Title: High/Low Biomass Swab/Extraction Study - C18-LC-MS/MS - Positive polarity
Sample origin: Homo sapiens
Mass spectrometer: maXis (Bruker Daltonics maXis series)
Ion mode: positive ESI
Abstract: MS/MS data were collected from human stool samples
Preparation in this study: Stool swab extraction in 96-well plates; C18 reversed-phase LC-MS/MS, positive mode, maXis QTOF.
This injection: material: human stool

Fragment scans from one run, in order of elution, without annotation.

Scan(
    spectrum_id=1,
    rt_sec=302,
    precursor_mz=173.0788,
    peaks={83.971: 4, 114.091: 93, 128.025: 50, 132.007: 35, 132.976: 43, 145.076: 48, 150.032: 63, 151.044: 12, 151.945: 32, 154.057: 44, 173.077: 100}
)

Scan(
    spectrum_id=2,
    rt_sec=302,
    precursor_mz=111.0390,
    peaks={79.016: 52, 87.006: 17, 88.025: 31, 89.013: 20, 97.030: 100, 98.018: 28, 99.012: 42, 100.014: 29}
)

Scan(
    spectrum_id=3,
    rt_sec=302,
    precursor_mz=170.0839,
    peaks={88.977: 17, 101.067: 73, 128.083: 77, 128.967: 75, 146.026: 27, 149.130: 90, 150.100: 25, 151.069: 100, 151.974: 80, 152.033: 77, 155.056: 32, 170.087: 97}
)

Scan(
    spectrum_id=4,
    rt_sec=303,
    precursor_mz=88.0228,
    peaks={79.018: 100, 79.115: 62, 84.250: 7, 88.020: 74}
)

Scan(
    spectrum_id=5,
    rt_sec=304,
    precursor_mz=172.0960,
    peaks={87.043: 65, 102.966: 76, 114.092: 66, 119.954: 72, 131.976: 50, 138.028: 71, 147.993: 52, 150.008: 56, 150.998: 71, 152.954: 67, 155.104: 77, 158.011: 54, 170.066: 100}
)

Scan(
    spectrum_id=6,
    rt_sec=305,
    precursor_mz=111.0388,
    peaks={78.967: 14, 79.018: 47, 88.001: 38, 88.027: 50, 96.011: 42, 97.030: 100, 98.057: 33, 99.013: 45, 99.098: 5, 101.015: 44}
)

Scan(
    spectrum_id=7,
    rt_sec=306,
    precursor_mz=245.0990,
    peaks={105.071: 37, 124.123: 51, 146.033: 41, 153.052: 27, 154.060: 44, 162.007: 36, 168.997: 24, 172.100: 23, 174.119: 47, 180.174: 41, 186.113: 40, 187.051: 30, 187.086: 28, 189.134: 51, 197.024: 44, 197.097: 32, 198.131: 32, 198.170: 18, 202.099: 29, 204.026: 8, 204.122: 31, 205.012: 40, 205.064: 100, 212.139: 26, 218.152: 34, 219.976: 35, 221.991: 29, 224.067: 25, 232.078: 31, 235.056: 26, 239.032: 35, 245.095: 30}
)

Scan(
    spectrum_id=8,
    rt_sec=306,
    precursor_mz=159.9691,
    peaks={86.059: 42, 97.990: 52, 101.948: 63, 105.032: 40, 110.009: 46, 111.020: 68, 114.092: 50, 115.974: 24, 147.036: 100, 148.049: 51, 149.096: 63, 156.048: 65, 157.043: 59, 159.971: 50}
)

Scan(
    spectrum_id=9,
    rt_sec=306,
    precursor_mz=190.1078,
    peaks={87.041: 35, 105.034: 23, 107.100: 35, 116.002: 35, 125.990: 56, 130.019: 40, 130.086: 100, 131.080: 29, 131.096: 28, 136.077: 6, 139.978: 22, 141.921: 31, 149.973: 41, 156.070: 36, 160.027: 31, 167.975: 63, 168.052: 35, 168.922: 33, 168.976: 31, 171.998: 21, 172.068: 39, 179.004: 53}
)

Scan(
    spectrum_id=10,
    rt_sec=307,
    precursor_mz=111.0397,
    peaks={87.004: 45, 88.022: 38, 97.026: 7, 98.957: 36, 98.991: 25, 99.015: 100, 100.034: 29, 100.959: 15, 107.022: 31, 108.022: 48}
)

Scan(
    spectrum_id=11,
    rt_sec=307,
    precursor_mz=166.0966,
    peaks={84.960: 48, 87.038: 22, 102.968: 19, 105.030: 22, 124.091: 26, 125.070: 19, 125.987: 79, 129.844: 25, 142.979: 19, 143.999: 36, 147.023: 17, 149.081: 27, 151.815: 12, 163.024: 22, 166.096: 100}
)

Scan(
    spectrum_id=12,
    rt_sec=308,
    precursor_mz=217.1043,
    peaks={112.996: 20, 114.968: 14, 115.094: 11, 133.965: 15, 135.082: 18, 135.964: 22, 138.936: 13, 144.103: 18, 154.987: 11, 158.086: 31, 159.969: 15, 160.989: 17, 163.001: 12, 165.102: 5, 176.975: 19, 183.129: 10, 185.082: 15, 194.110: 17, 195.045: 25, 206.004: 16, 212.069: 13, 213.026: 10, 215.085: 16, 217.106: 100}
)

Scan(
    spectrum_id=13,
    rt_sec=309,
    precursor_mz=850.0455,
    peaks={126.033: 39, 272.994: 31, 285.136: 31, 324.707: 30, 344.397: 36, 411.932: 35, 413.960: 36, 427.988: 30, 430.080: 41, 430.925: 35, 431.950: 36, 459.810: 32, 471.945: 29, 479.264: 51, 480.135: 28, 484.090: 31, 495.955: 31, 505.789: 39, 563.971: 51, 623.843: 38, 631.609: 31, 642.438: 41, 643.315: 31, 644.516: 29, 673.979: 34, 676.976: 28, 691.255: 39, 697.442: 40, 767.998: 36, 782.613: 32, 795.368: 29, 807.904: 42, 808.004: 100, 808.978: 29, 817.409: 31, 850.055: 50}
)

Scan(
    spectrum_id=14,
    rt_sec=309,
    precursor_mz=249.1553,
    peaks={84.961: 60, 136.072: 100, 136.131: 14, 161.065: 39, 161.211: 35, 166.864: 53, 191.042: 34, 206.970: 9, 208.942: 41, 220.195: 43, 227.080: 57, 228.999: 44, 231.137: 34, 233.950: 39, 249.151: 37}
)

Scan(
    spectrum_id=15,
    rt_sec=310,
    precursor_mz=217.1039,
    peaks={105.032: 19, 123.046: 23, 128.980: 24, 131.064: 12, 132.905: 2, 151.979: 36, 158.082: 38, 174.096: 22, 187.059: 27, 187.095: 21, 193.004: 21, 195.017: 18, 195.045: 26, 198.122: 24, 201.103: 17, 202.119: 15, 205.126: 25, 212.953: 20, 213.017: 15, 217.105: 100}
)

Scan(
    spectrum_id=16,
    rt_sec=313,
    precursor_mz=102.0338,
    peaks={79.018: 100, 81.932: 3, 84.958: 3, 88.023: 85, 89.018: 8, 90.893: 2, 91.027: 8, 91.864: 5, 92.087: 15, 97.030: 31, 99.867: 2, 100.035: 11}
)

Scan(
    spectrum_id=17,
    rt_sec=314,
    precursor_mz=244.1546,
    peaks={83.084: 91, 92.114: 8, 94.071: 63, 101.954: 65, 124.085: 80, 130.085: 80, 155.105: 74, 158.009: 97, 172.100: 55, 173.056: 88, 178.996: 100, 180.128: 77, 186.003: 66, 186.111: 72, 188.823: 40, 196.918: 66, 197.007: 80, 202.934: 58, 206.036: 74, 215.841: 8, 222.004: 52, 227.130: 74, 228.129: 85, 242.288: 69, 244.153: 52}
)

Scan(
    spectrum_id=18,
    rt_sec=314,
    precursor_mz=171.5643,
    peaks={87.047: 53, 107.086: 40, 111.020: 58, 114.091: 100, 114.970: 73, 129.031: 61, 130.930: 18, 137.093: 38, 143.034: 76, 153.069: 29, 153.956: 27, 159.050: 46, 161.055: 58, 168.009: 32}
)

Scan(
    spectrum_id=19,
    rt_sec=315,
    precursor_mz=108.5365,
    peaks={97.023: 100, 106.037: 33}
)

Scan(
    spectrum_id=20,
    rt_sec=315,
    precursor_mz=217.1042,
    peaks={105.033: 20, 130.964: 16, 133.966: 28, 135.089: 21, 141.006: 20, 141.048: 9, 154.087: 13, 158.084: 15, 160.986: 8, 174.106: 21, 174.952: 12, 174.986: 14, 176.993: 13, 193.009: 9, 193.103: 4, 194.080: 13, 194.110: 19, 196.043: 4, 208.058: 17, 217.104: 100}
)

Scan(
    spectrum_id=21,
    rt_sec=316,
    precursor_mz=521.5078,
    peaks={129.057: 54, 181.053: 39, 190.952: 32, 201.013: 46, 227.071: 40, 232.924: 28, 250.286: 60, 253.929: 42, 260.048: 29, 266.130: 31, 295.037: 32, 297.923: 33, 299.841: 31, 327.145: 32, 333.043: 33, 342.227: 31, 350.962: 35, 363.384: 54, 368.893: 38, 369.416: 54, 390.025: 57, 398.084: 33, 400.014: 31, 400.898: 56, 413.895: 40, 431.062: 35, 445.274: 47, 458.204: 42, 462.190: 31, 464.721: 38, 496.797: 40, 498.503: 100, 498.998: 46, 503.926: 49, 507.492: 61, 507.982: 30}
)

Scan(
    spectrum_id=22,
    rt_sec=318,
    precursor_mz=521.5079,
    peaks={181.015: 22, 197.099: 28, 248.916: 19, 250.940: 26, 264.860: 21, 266.821: 22, 267.055: 42, 269.106: 26, 291.188: 19, 296.898: 22, 304.892: 26, 321.940: 30, 337.097: 23, 338.113: 26, 350.977: 24, 368.045: 20, 395.482: 33, 395.822: 34, 396.990: 25, 397.093: 28, 399.935: 20, 426.176: 22, 428.074: 20, 429.041: 23, 430.171: 19, 442.480: 24, 451.842: 29, 458.166: 20, 461.559: 22, 487.188: 30, 498.492: 58, 498.992: 36, 499.748: 23, 507.488: 100, 508.991: 26, 509.994: 30}
)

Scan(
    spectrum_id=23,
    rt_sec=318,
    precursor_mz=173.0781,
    peaks={87.047: 29, 97.060: 28, 105.037: 25, 105.083: 8, 113.043: 32, 114.095: 56, 115.090: 23, 126.988: 31, 133.964: 22, 143.998: 26, 147.038: 34, 151.977: 20, 156.013: 18, 158.059: 6, 159.045: 33, 160.971: 22, 170.064: 32, 173.079: 100}
)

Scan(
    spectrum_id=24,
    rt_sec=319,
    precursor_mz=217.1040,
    peaks={105.033: 13, 106.044: 19, 127.008: 13, 131.002: 11, 136.073: 20, 139.076: 12, 151.974: 13, 157.931: 18, 158.080: 18, 158.181: 26, 160.991: 13, 163.029: 17, 171.988: 13, 172.118: 24, 172.941: 22, 174.088: 19, 177.944: 8, 183.100: 19, 195.050: 19, 195.965: 13, 201.114: 14, 217.106: 100}
)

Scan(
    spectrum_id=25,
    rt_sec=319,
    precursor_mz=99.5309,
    peaks={79.016: 23, 87.003: 36, 88.023: 100, 90.012: 22, 97.032: 35}
)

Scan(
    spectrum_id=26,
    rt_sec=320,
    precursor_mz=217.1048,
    peaks={92.883: 1, 97.988: 10, 132.889: 8, 133.927: 11, 133.968: 8, 151.974: 7, 158.079: 9, 159.052: 8, 159.969: 10, 166.084: 10, 167.000: 9, 173.095: 11, 177.017: 11, 179.007: 8, 180.884: 10, 183.081: 2, 184.115: 3, 192.998: 7, 194.984: 13, 195.968: 9, 196.132: 11, 196.943: 4, 204.060: 14, 206.101: 12, 217.105: 100}
)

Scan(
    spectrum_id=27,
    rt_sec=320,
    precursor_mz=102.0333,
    peaks={78.997: 8, 79.017: 100, 79.041: 10, 84.965: 26, 85.985: 19, 87.893: 22, 88.023: 49, 91.028: 32, 97.028: 6}
)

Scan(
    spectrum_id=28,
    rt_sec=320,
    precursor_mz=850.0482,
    peaks={173.996: 30, 221.087: 28, 240.011: 29, 259.141: 27, 267.003: 32, 269.129: 40, 301.189: 29, 319.932: 26, 341.033: 44, 356.898: 24, 373.048: 32, 411.944: 26, 413.944: 30, 464.079: 30, 471.164: 31, 502.780: 24, 503.926: 29, 523.009: 42, 528.845: 28, 548.237: 29, 595.947: 37, 618.452: 27, 639.328: 24, 675.968: 29, 690.320: 26, 715.026: 27, 722.692: 26, 746.248: 30, 747.987: 37, 764.290: 24, 788.196: 26, 790.951: 27, 791.465: 32, 808.001: 100, 815.466: 26, 850.051: 60}
)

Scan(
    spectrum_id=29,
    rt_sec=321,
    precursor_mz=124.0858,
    peaks={91.024: 20, 100.034: 37, 115.043: 27, 124.087: 100}
)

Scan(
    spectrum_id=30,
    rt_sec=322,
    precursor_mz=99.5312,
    peaks={77.998: 52, 79.018: 54, 80.976: 42, 87.000: 44, 97.027: 100}
)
